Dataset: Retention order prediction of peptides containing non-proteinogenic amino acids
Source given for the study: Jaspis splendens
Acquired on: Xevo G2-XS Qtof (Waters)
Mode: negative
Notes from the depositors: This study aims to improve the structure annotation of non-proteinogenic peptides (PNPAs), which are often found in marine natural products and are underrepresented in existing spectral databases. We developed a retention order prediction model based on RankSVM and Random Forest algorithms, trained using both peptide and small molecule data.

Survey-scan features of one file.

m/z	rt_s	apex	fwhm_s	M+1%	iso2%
117.935	799	4.2e2	1	-	-
187.942	799	3.5e2	1	-	-
217.864	799	4.4e2	3	-	-
239.899	799	2.7e2	1	-	-
136.911	800	2.8e2	3	-	-
116.926	800	6.5e2	1	-	-
263.868	800	6.4e2	2	-	-
125.874	800	3.9e2	1	-	-
262.860	800	3.3e2	3	-	-
117.931	800	2.9e2	0	-	-
498.783	800	2.8e2	1	-	-
207.933	800	5.4e2	1	-	-
215.869	800	2.8e2	2	-	-
231.931	800	3.5e2	1	-	-
187.942	801	3.0e2	1	-	-
217.864	801	4.5e2	1	-	-
453.793	801	2.7e2	1	-	-
217.855	802	3.2e2	1	-	-
91.006	802	3.1e2	1	-	-
498.788	802	4.1e2	0	-	-
190.930	802	5.5e2	2	-	-
116.933	802	3.3e2	1	-	-
336.858	802	3.1e2	1	-	-
207.833	802	3.6e2	1	-	-
116.926	802	5.1e2	1	-	-
217.860	802	4.1e2	1	-	-
239.904	802	2.9e2	2	-	-
263.865	803	4.3e2	3	-	-
453.790	803	3.8e2	1	-	-
136.910	803	3.5e2	1	-	-
262.856	803	3.4e2	2	-	-
101.940	803	5.1e2	2	-	-
307.870	803	4.8e2	1	-	-
187.951	803	3.3e2	1	-	-
305.867	803	2.7e2	1	-	-
187.941	803	2.6e2	1	-	-
453.796	804	4.2e2	1	-	-
125.870	804	2.8e2	0	-	-
263.873	804	2.7e2	1	-	-
187.946	804	3.1e2	1	-	-
